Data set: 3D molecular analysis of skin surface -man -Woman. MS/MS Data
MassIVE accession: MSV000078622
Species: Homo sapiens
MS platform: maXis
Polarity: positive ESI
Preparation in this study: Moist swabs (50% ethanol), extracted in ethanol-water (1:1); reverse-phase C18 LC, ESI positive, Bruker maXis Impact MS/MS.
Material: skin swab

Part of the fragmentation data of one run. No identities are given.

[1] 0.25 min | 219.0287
(123.0113 666)
(127.0835 552)
(132.0005 541)
(133.9027 458)
(135.9832 406)
(143.9806 583)
(145.0356 375)
(146.0198 343)
(147.1884 291)
(148.9683 479)
(150.0228 552)
(151.0229 375)
(153.1458 583)
(153.9521 458)
(156.0358 458)
(163.9899 489)
(171.9853 437)
(176.0279 364)
(176.1943 270)
(185.0491 416)
(200.9794 385)
(202.0614 520)
(205.0028 520)
(217.1039 354)
(219.0278 999)

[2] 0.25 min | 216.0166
(82.0947 233)
(84.9974 329)
(128.0094 257)
(129.9871 251)
(143.0603 335)
(150.0177 616)
(151.0229 269)
(154.9711 203)
(155.9463 305)
(158.0183 66)
(171.9957 305)
(174.0165 281)
(176.0015 311)
(183.8113 281)
(189.0583 203)
(189.9980 239)
(192.0168 263)
(198.0672 251)
(199.9960 245)
(200.0269 263)
(216.0183 999)

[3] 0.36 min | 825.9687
(183.9237 242)
(226.9142 315)
(229.9219 252)
(236.9700 210)
(245.8876 226)
(246.1810 237)
(268.8893 237)
(299.9365 226)
(337.8992 226)
(341.0553 179)
(357.0573 252)
(359.9098 273)
(468.9050 216)
(492.0502 195)
(561.9307 189)
(564.0368 305)
(583.9186 216)
(698.3511 221)
(698.7930 231)
(698.9561 195)
(716.7947 216)
(735.1818 184)
(757.9109 242)
(762.9379 195)
(805.9714 179)
(822.8051 258)
(824.3357 300)
(825.9662 999)

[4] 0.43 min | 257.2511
(100.9318 221)
(100.9958 213)
(114.0706 142)
(121.9755 182)
(133.0903 91)
(137.0637 150)
(154.9158 213)
(172.0626 146)
(181.1650 138)
(187.1684 154)
(196.9194 233)
(197.0228 221)
(214.0027 158)
(218.9127 154)
(218.9422 154)
(224.0632 205)
(239.1516 999)
(242.1477 95)
(255.2305 209)

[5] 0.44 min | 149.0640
(100.0243 725)
(106.0614 862)
(110.0197 823)
(110.9845 803)
(121.0717 881)
(126.9754 940)
(130.0612 999)
(131.0504 705)
(133.9687 705)
(137.9364 333)
(138.1258 999)

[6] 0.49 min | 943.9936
(133.0995 374)
(177.0290 356)
(234.0592 400)
(282.1478 434)
(319.2280 330)
(348.1556 52)
(379.0814 122)
(380.8892 339)
(483.9693 287)
(566.9470 330)
(588.7325 278)
(619.1216 217)
(643.5988 356)
(662.0772 252)
(665.0045 295)
(674.6466 226)
(717.0127 539)
(741.8553 261)
(754.4462 426)
(780.8520 226)
(786.9646 356)
(808.4758 261)
(826.1818 243)
(944.0041 999)

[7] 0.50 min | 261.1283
(98.9920 73)
(111.0497 348)
(142.0568 312)
(174.9960 367)
(178.9485 376)
(183.0825 330)
(189.9283 293)
(197.0898 412)
(197.1345 266)
(199.1149 302)
(222.1428 376)
(225.1577 321)
(242.1538 412)
(243.1340 431)
(243.2420 486)
(244.2487 348)
(246.0840 495)
(259.0855 403)
(261.1298 999)

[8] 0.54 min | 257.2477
(131.8946 433)
(136.1217 144)
(152.0780 422)
(177.1270 522)
(187.9234 444)
(195.1223 400)
(195.1529 522)
(201.0065 466)
(224.0959 522)
(229.2313 577)
(234.1629 144)
(239.1480 999)
(239.8584 55)
(249.2835 55)
(255.2273 355)

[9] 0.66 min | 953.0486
(174.0495 277)
(514.8262 156)
(582.8844 241)
(636.7903 217)
(646.9780 30)
(663.8908 156)
(702.9227 241)
(733.9456 199)
(739.6827 307)
(747.5900 229)
(758.9622 307)
(794.6090 211)
(818.1750 247)
(823.9005 144)
(825.9697 114)
(826.9595 211)
(848.2705 36)
(852.9139 307)
(869.0370 271)
(878.9036 72)
(921.7527 169)
(922.0069 999)
(922.0670 470)
(922.9939 626)
(927.1017 60)
(947.1148 162)

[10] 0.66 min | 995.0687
(249.8853 496)
(321.9216 157)
(343.9202 275)
(404.7339 362)
(451.9472 244)
(491.8774 291)
(502.1039 291)
(565.9536 307)
(565.9898 260)
(613.9326 268)
(678.9694 283)
(679.0213 472)
(719.8555 228)
(736.6494 220)
(737.3409 496)
(762.2720 283)
(807.6832 283)
(808.9406 189)
(817.0597 236)
(844.5533 362)
(875.6616 244)
(885.1452 228)
(922.0215 999)
(923.0081 346)
(927.5381 220)
(943.9754 181)
(946.3126 268)
(952.4448 440)

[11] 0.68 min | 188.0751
(103.9589 259)
(105.9855 337)
(115.0620 277)
(116.0578 229)
(118.0766 211)
(119.0264 108)
(142.0686 873)
(142.9666 229)
(143.0766 301)
(144.0784 283)
(144.9891 247)
(145.0874 523)
(145.9540 144)
(146.0659 837)
(146.9510 78)
(146.9993 277)
(149.0281 217)
(169.0452 283)
(169.0969 361)
(170.9809 325)
(173.1135 217)
(174.9012 193)
(185.9288 271)
(188.0725 999)

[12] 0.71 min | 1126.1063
(92.9630 284)
(140.0196 248)
(146.0670 313)
(159.0973 284)
(176.8675 30)
(188.0757 993)
(205.1002 999)
(205.1269 337)
(206.1086 254)
(206.8807 142)
(208.8317 171)
(209.0820 290)
(210.0846 248)
(283.2352 331)
(545.9720 201)
(557.5090 248)
(677.9819 278)
(789.9654 59)
(832.8077 160)
(882.8615 106)
(910.3566 213)
(922.0013 343)
(922.0398 266)
(923.0167 349)
(924.0324 225)
(927.3082 77)
(1000.0549 272)
(1114.3749 35)
